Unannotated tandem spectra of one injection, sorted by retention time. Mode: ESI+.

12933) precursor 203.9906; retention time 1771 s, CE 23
153.1048;0.12 179.2143;0.12 186.8704;0.12 203.9910;1.00

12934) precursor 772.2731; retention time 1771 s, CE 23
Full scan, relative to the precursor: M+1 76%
145.8805;0.88 232.1011;0.84 295.1043;0.94 316.7950;0.89 381.3532;1.00 434.7764;1.00 506.3746;0.94 623.9819;0.94 695.6074;0.89 769.0007;0.99

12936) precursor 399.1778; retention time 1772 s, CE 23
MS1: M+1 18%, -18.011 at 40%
65.0428;0.02 228.9655;0.06 319.3849;0.02 331.0625;0.02 399.1773;1.00

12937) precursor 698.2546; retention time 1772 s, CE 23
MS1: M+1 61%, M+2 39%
80.9796;0.41 175.8826;0.41 221.0841;0.38 228.9665;1.00 239.0948;0.53 250.1514;0.36 276.8982;0.37 295.1036;0.61 369.1209;0.39 459.8404;0.41

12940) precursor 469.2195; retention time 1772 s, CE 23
57.0016;0.22 166.9757;0.20 202.0894;0.38 281.3184;0.20 292.2733;0.18 294.9700;0.19 364.9064;0.23 402.0042;0.19 469.2213;1.00

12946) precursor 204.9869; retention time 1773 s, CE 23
99.0505;0.10 154.0903;0.12 185.9566;0.10 202.0894;0.19 204.9867;1.00

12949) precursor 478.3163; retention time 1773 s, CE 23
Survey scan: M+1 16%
62.3951;0.96 81.0866;0.91 116.4251;0.95 124.2879;0.97 142.8029;0.91 151.6326;0.99 173.8622;1.00 230.4528;0.98 295.4199;0.97 389.4999;0.91

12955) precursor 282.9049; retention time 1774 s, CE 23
54.5416;0.77 62.5997;0.73 97.5307;0.67 129.4409;0.72 142.3315;0.70 216.3182;0.71 228.9634;1.00

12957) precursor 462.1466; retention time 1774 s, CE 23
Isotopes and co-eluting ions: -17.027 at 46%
50.2135;1.00 54.1279;0.90 69.8425;0.91 71.7116;0.91 74.3215;0.87 87.1956;0.87 105.8316;0.92 152.8463;1.00 256.1167;0.95 269.1773;0.88

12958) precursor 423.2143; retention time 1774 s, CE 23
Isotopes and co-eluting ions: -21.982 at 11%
62.8998;0.17 62.9915;0.17 202.0775;1.00 287.0268;0.15 302.2940;0.16 337.2258;0.15 342.7163;0.15 355.8612;0.16

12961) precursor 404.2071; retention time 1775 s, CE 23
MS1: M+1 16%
56.0488;0.17 84.0142;0.15 90.8992;0.20 149.9572;0.16 154.1449;0.17 194.0412;0.17 202.0775;1.00 228.9673;0.34 243.2873;0.17 277.9685;0.16

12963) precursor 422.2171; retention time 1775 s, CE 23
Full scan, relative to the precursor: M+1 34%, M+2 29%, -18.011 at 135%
52.8955;0.16 177.8459;0.15 202.0779;1.00 213.9599;0.13 228.9612;0.50 280.7718;0.14

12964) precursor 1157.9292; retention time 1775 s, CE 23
202.0781;1.00 275.1913;0.14 475.7649;0.17 1104.8940;0.16

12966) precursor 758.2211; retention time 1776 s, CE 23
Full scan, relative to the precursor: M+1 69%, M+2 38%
202.0777;0.29 221.0847;0.14 239.0956;0.19 281.0509;0.36 299.0616;1.00 355.0705;0.44 359.0287;0.33 415.0374;0.36 429.0881;0.68 503.1064;0.61

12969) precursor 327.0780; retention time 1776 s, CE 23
73.9095;0.16 76.0557;0.15 138.0182;0.15 187.9722;0.16 202.0777;1.00 228.9712;0.70 267.7774;0.14 327.0780;0.74

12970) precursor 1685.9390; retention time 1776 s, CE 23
172.6218;0.21 202.0782;1.00 400.0121;0.26 413.4397;0.22 600.7570;0.24 748.6758;0.21 863.4295;0.26 1051.3054;0.25 1421.4199;0.23 1597.6403;0.22

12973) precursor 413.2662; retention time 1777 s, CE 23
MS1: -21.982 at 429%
87.9817;0.11 198.7933;0.11 228.9650;0.19 259.7944;0.10 282.9998;0.13 320.0479;0.12 405.7034;0.11 413.2661;1.00

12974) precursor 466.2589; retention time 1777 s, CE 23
202.0768;1.00 203.0824;0.25 228.9652;0.45 343.6847;0.22 414.8524;0.23

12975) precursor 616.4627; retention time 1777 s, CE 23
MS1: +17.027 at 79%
71.9622;0.17 78.9363;0.18 119.8585;0.18 139.1095;0.21 142.1285;0.18 202.0771;1.00 228.9739;0.18 388.7914;0.18

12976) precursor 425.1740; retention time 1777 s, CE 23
109.9313;0.18 124.1063;0.24 202.0777;1.00 322.0819;0.23 425.1738;0.68

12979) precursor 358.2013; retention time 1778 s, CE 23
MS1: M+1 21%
149.1378;0.75 231.9264;0.87 241.0685;0.85 358.2021;1.00

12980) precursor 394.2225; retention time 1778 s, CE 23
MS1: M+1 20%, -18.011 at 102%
91.9986;0.69 127.8475;0.55 131.1069;0.65 133.9968;0.60 161.1539;0.61 181.8592;0.57 204.9536;0.51 228.9646;1.00 235.1151;0.55

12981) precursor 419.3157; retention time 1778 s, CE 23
50.3486;0.90 53.1976;0.76 66.7567;0.82 76.5574;0.82 86.7777;0.81 228.9719;1.00 396.7425;0.83

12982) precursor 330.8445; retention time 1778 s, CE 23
57.9089;0.70 59.0566;0.79 155.1677;0.77 177.0348;1.00 255.0099;0.72 305.2758;0.79

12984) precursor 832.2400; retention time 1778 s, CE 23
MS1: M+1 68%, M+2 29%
168.9396;0.08 221.0852;0.15 239.0948;0.16 262.7191;0.09 281.0510;0.14 299.0620;0.24 355.0699;1.00 359.0298;0.10 415.0385;0.13 429.0876;0.14

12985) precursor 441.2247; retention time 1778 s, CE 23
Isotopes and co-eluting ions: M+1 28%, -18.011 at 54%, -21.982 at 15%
67.0284;0.03 112.0093;0.03 228.1511;0.03 228.9625;0.05 301.6865;0.03 441.2242;1.00

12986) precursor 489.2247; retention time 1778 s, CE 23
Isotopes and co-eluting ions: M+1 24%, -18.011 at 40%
55.7065;0.05 58.8155;0.07 106.3999;0.06 110.8005;0.06 148.4786;0.05 158.6746;0.07 256.8221;0.06 489.2254;1.00

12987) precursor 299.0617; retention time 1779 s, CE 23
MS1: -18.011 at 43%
53.0328;0.91 95.9649;0.85 225.1269;1.00 262.2224;0.80

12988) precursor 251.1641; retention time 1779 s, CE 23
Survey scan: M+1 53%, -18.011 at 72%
75.0439;0.24 94.0337;0.20 131.9950;0.20 135.0803;0.47 141.0551;0.21 229.1179;0.23 251.1643;1.00

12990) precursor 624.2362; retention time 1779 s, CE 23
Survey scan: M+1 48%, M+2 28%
99.0789;0.91 107.0706;1.00 159.1342;0.94 362.7713;0.95 400.6826;0.98

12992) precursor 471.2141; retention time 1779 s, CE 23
57.6902;0.16 62.4965;0.17 102.2284;0.17 125.5666;0.16 131.4476;0.18 132.3483;0.18 228.9641;0.40 271.6925;0.18 412.8509;0.17 471.2147;1.00

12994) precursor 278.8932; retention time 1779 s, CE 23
70.8912;0.92 92.0389;1.00 189.1677;0.94

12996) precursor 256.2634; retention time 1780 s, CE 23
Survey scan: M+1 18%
248.8496;0.01 256.2633;1.00

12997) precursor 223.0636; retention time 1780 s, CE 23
50.9064;0.18 61.0739;0.18 87.9556;0.18 104.8609;0.17 171.9474;0.20 193.9632;0.19 223.0638;1.00

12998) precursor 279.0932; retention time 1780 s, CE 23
53.0579;0.07 59.9946;0.06 116.0252;0.07 127.0662;0.07 228.9653;0.13 279.0934;1.00

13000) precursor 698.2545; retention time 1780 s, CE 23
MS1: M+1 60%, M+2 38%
78.0598;1.00 113.0154;0.96 134.9331;0.94 183.1794;0.81 221.2818;0.87 304.1195;0.97 460.1542;0.89 476.6768;0.86 509.6714;0.92 661.9744;0.96

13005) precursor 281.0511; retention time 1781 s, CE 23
54.0398;0.32 73.0094;0.35 100.9263;0.33 109.1317;0.37 130.9560;0.31 168.0042;0.34 213.8444;0.37 228.9675;0.65 281.0509;1.00

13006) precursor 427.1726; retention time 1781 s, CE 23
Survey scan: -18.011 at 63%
52.0382;0.16 82.0564;0.16 93.0927;0.17 427.1720;1.00

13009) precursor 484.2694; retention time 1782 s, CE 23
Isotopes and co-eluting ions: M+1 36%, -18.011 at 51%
64.8882;0.25 131.9707;0.33 145.9049;0.25 222.0054;0.25 228.9706;0.30 299.0547;0.25 299.9210;0.28 391.6985;0.31 484.2760;1.00

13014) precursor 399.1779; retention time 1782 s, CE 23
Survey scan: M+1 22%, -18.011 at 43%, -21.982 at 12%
52.0401;0.02 53.9901;0.02 91.9897;0.02 107.0212;0.02 208.1123;0.02 225.8753;0.02 228.9643;0.04 399.1778;1.00

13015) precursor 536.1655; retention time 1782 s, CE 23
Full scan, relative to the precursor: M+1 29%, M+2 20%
57.8946;0.45 218.8763;0.77 228.9653;1.00 281.0508;0.60 299.0617;0.83

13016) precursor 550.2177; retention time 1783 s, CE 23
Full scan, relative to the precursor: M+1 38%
72.9297;0.80 84.0199;0.85 99.9454;1.00 374.4402;0.91

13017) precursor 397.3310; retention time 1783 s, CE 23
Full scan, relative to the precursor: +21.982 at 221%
103.0487;0.56 173.9964;0.63 228.9693;1.00 324.9009;0.67

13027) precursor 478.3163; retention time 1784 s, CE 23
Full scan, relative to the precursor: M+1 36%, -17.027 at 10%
64.9186;0.52 167.9936;0.59 188.9520;0.54 202.0892;1.00 246.7868;0.48 272.1275;0.50 311.1585;0.53 327.3319;0.46 346.8012;0.60 368.3230;0.49

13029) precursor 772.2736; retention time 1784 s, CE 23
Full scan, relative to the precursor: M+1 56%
176.0408;0.81 199.0068;0.91 245.7553;1.00 384.0618;0.80 434.7738;0.90 497.3243;0.86 513.5870;0.90 526.2234;0.83

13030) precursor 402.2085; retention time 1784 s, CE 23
62.9814;0.65 66.5999;0.50 67.1048;0.57 80.1195;0.60 97.5593;0.58 113.2023;0.57 114.4394;0.57 122.4266;0.54 165.3165;0.60 202.0894;1.00

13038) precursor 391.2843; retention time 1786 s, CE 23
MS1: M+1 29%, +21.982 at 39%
51.8954;0.57 51.9216;0.64 210.1384;0.62 228.9592;1.00 228.9723;0.75 277.1334;0.63 308.1751;0.63 339.1701;0.63 378.2637;0.63

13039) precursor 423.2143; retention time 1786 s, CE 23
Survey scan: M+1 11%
88.9783;0.07 142.8852;0.05 165.0805;0.06 201.0704;0.05 228.9626;0.06 423.2137;1.00

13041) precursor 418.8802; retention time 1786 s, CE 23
60.0897;1.00 90.0520;0.94 137.0849;0.82 144.0489;0.91

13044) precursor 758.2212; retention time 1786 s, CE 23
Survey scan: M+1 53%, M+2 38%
221.0849;0.15 225.0434;0.13 239.0952;0.26 281.0510;0.32 299.0616;1.00 355.0699;0.44 359.0287;0.30 415.0367;0.40 429.0883;0.68 503.1073;0.49

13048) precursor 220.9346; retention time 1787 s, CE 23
90.9768;1.00 112.0863;0.22 202.0893;0.42 214.9155;0.20

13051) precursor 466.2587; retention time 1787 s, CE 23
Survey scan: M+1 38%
54.0037;0.66 78.9928;0.81 92.9568;0.82 118.8466;0.73 228.9692;1.00 272.8643;0.69 334.9021;0.63 345.6629;0.73

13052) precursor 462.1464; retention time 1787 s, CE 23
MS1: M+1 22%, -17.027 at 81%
88.9610;0.48 163.0103;0.60 202.0893;1.00 216.9854;0.71 219.1092;0.65 228.9666;0.62 286.7297;0.52 411.8092;0.48

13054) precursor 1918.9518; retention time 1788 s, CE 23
201.0694;0.99 246.9941;0.80 312.9713;0.79 415.1821;0.94 1523.9127;1.00 1874.2612;0.86

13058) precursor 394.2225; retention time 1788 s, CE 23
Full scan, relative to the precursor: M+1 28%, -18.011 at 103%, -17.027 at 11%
73.8951;0.52 131.0613;0.50 131.9280;0.68 202.0893;1.00 286.3328;0.66 291.8658;0.55 307.0351;0.59

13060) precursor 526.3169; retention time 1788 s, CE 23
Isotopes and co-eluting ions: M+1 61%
85.9775;0.49 202.0894;1.00 422.8278;0.48 441.3382;0.51 495.7462;0.53

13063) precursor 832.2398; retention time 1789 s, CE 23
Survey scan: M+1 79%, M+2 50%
189.8965;0.09 221.0847;0.12 228.9706;0.10 239.0953;0.13 281.0523;0.10 299.0618;0.28 322.3124;0.09 355.0699;1.00 415.0353;0.17 675.7107;0.09

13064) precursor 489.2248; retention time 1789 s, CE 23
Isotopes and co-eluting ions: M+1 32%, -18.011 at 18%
228.9672;0.06 264.0545;0.05 270.2242;0.05 275.0979;0.05 448.1818;0.05 489.2252;1.00

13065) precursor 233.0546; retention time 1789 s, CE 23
88.9782;0.13 228.9561;0.26 228.9715;0.52 233.0542;1.00

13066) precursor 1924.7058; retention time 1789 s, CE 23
202.0894;1.00 274.9353;0.59 415.3968;0.68 580.7897;0.59 823.4453;0.63 844.5086;0.69 1235.7908;0.71 1391.9755;0.67 1527.3320;0.67 1733.1200;0.64

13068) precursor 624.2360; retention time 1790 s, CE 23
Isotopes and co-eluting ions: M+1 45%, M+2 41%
74.0839;0.79 201.7881;0.73 263.2661;0.81 304.8218;0.72 326.9097;1.00 387.0847;0.89 473.6609;0.73

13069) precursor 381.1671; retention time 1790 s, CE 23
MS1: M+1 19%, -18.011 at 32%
106.5823;0.06 117.2384;0.05 118.5989;0.06 121.5433;0.05 155.5538;0.07 217.4777;0.05 231.7855;0.06 352.5785;0.06 377.9890;0.06 381.1670;1.00

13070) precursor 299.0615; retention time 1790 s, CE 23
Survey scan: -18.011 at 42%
70.0786;0.89 174.1958;0.98 280.8058;1.00

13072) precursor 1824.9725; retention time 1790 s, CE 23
202.0779;1.00 203.0825;0.29 228.9613;0.25 298.3588;0.28 336.7202;0.27 563.8141;0.25 818.6553;0.25 913.1060;0.24 1255.8156;0.24 1444.1825;0.26

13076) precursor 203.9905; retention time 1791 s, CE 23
72.0022;0.12 74.9119;0.13 99.9556;0.15 156.1331;0.13 163.9948;0.12 176.8878;0.12 202.0775;0.69 203.9908;1.00

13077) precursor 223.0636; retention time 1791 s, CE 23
187.0401;0.17 194.1012;0.16 202.0774;0.92 223.0638;1.00

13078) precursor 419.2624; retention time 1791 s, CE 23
59.0153;0.24 196.1316;0.22 202.0779;1.00 214.2070;0.21 229.7629;0.21 390.4803;0.21

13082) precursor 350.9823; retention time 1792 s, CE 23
91.9605;0.16 123.0779;0.18 202.0778;1.00 203.0853;0.14 228.9648;0.23 282.9048;0.27 295.2144;0.18 299.6707;0.16 312.7260;0.19 315.3293;0.15

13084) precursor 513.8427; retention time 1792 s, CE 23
55.0666;0.14 74.0454;0.15 130.8651;0.14 154.1632;0.17 202.0776;1.00 332.9171;0.17

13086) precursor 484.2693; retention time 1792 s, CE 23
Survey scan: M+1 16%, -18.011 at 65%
52.9413;0.19 88.9783;0.19 118.1489;0.19 142.9337;0.19 170.9243;0.22 173.0863;0.19 202.0771;1.00 228.9702;0.28 328.3022;0.23 484.2752;0.69

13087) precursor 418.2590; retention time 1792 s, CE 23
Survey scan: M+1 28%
83.1498;0.15 162.5253;0.15 202.0776;1.00 228.9688;0.32 247.0472;0.14

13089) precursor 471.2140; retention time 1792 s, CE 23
62.9652;0.18 157.9028;0.20 202.0778;1.00 203.0845;0.19 228.9649;0.28 233.0977;0.16 266.0164;0.17 331.1855;0.16 471.2154;0.76

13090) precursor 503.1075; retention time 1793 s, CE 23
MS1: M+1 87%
54.9293;0.20 80.9719;0.19 149.0449;0.36 202.0779;1.00 203.0822;0.21 281.0512;0.19 299.0615;0.35 332.7908;0.20 359.0273;0.20 415.0378;0.52

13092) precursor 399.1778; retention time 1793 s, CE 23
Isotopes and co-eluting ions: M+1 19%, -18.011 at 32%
88.8739;0.02 96.8713;0.02 97.0696;0.02 111.8641;0.02 175.9794;0.02 226.2596;0.02 228.9637;0.03 235.9801;0.02 314.7449;0.02 399.1776;1.00

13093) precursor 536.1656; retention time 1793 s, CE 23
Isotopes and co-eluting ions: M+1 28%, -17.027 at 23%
68.0078;0.21 121.1545;0.18 228.9633;1.00 264.8240;0.23 268.1877;0.18 281.0526;0.19 299.0604;0.26 343.0962;0.17 502.9888;0.20 503.1126;0.20

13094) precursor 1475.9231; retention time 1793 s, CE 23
159.1527;0.13 163.9750;0.14 169.8053;0.17 228.9660;1.00 426.1041;0.16 613.8364;0.17 681.5754;0.19 729.5197;0.19

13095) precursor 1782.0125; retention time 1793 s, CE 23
166.0437;0.46 202.0658;1.00 213.3811;0.47 228.9670;0.73 426.7949;0.54 529.3832;0.43 624.1404;0.51 933.0541;0.46

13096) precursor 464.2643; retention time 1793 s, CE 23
183.9720;0.87 334.9319;0.82 345.9657;1.00 378.7227;0.85 386.2027;0.84

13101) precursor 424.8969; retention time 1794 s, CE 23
63.0106;0.47 228.9690;1.00 282.1104;0.51 372.4486;0.55

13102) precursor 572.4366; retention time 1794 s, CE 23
84.0804;0.77 391.1381;1.00 498.0582;0.83 556.0927;0.79

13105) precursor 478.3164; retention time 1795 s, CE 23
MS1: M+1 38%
105.0463;0.85 131.9069;1.00 172.0076;0.98 471.7779;0.86

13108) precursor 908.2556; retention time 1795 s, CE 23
104.1184;0.82 200.8487;1.00 213.7995;0.95 288.3113;0.92 442.0923;0.81 466.8777;0.93 626.6523;0.93 741.9802;0.97

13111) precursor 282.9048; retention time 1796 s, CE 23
87.9627;1.00

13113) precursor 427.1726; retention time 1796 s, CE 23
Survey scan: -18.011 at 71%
68.0723;0.22 228.9641;0.19 293.1625;0.21 427.1740;1.00

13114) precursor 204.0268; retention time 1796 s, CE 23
58.9613;0.10 66.0457;0.08 88.9782;0.15 204.0267;1.00

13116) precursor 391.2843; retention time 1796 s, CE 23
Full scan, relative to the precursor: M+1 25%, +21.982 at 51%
63.0938;0.60 108.1264;0.61 177.9766;0.56 228.9622;1.00

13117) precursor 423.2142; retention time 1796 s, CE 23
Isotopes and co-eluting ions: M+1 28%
73.9787;0.05 124.9705;0.06 134.0275;0.07 138.9321;0.06 423.2136;1.00

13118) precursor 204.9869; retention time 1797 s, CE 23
50.0146;0.09 55.8978;0.11 59.9374;0.10 133.9044;0.10 153.1956;0.10 202.0894;0.20 204.9868;1.00

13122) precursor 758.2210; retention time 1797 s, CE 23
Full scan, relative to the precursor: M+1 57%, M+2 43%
221.0843;0.20 239.0948;0.24 281.0507;0.32 299.0616;1.00 341.0171;0.11 355.0693;0.41 359.0290;0.31 415.0363;0.39 429.0883;0.54 503.1070;0.52

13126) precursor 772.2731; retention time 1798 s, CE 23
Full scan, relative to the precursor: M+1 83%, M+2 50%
80.9479;1.00 175.0665;0.81 228.9667;0.98 447.6559;0.87 705.0194;0.76

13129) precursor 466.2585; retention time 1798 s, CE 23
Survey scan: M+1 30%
61.0414;0.52 170.1613;0.48 172.9198;0.49 201.0710;0.60 202.0893;1.00 224.9025;0.52 228.9629;0.90

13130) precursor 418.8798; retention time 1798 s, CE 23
77.0110;0.93 82.3769;0.79 85.3339;0.95 89.6225;1.00 106.3398;0.76 111.8307;0.92 137.5739;0.99 380.4439;0.94

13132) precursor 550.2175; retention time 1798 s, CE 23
96.4301;1.00 115.6534;0.88 260.6537;0.86 320.3946;0.91 332.9544;0.94

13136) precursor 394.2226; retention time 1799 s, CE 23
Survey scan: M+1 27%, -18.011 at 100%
74.9376;0.37 91.9525;0.43 96.9287;0.42 107.0633;0.46 145.0836;0.53 202.0660;1.00 202.0894;0.83 366.3542;0.44

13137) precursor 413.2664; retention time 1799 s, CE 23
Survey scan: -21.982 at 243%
69.9628;0.12 160.9551;0.14 377.9364;0.13 377.9766;0.15 413.2650;1.00

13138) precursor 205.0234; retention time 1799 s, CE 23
51.0451;0.06 74.0660;0.07 88.9781;0.15 102.9943;0.07 205.0234;1.00

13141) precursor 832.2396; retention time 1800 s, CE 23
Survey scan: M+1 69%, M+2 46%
202.0893;0.17 221.0852;0.15 228.9720;0.14 239.0946;0.16 281.0510;0.25 299.0620;0.23 355.0702;1.00 359.0288;0.12 415.0387;0.11 423.3898;0.11

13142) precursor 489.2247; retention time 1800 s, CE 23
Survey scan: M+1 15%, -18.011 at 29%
201.2384;0.06 273.0327;0.06 342.6665;0.05 415.3784;0.07 475.2347;0.06 489.2250;1.00

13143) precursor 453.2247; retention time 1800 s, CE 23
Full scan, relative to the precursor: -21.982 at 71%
76.0261;0.19 214.9813;0.20 228.9582;0.60 228.9740;0.66 234.7333;0.20 337.8890;0.22 453.2249;1.00

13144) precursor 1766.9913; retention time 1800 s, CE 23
164.9799;0.94 176.1755;0.91 195.5845;1.00 315.2680;0.93 315.6609;0.90 386.2132;0.92 662.0759;0.90 842.4939;0.92 1172.1357;1.00 1756.3373;1.00

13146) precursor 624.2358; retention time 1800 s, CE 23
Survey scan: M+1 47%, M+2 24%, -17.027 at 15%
68.0578;0.52 109.0660;0.50 189.0145;0.47 202.0894;1.00 322.9823;0.52 330.6969;0.51 413.0212;0.49

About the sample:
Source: Homo sapiens
Mass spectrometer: Thermo Orbitrap Exploris 240
Strain: HFF-hTERT fibroblasts
Time: 72 hours post infection
Treatment: mock infection
Material: cultured fibroblast cells
Sample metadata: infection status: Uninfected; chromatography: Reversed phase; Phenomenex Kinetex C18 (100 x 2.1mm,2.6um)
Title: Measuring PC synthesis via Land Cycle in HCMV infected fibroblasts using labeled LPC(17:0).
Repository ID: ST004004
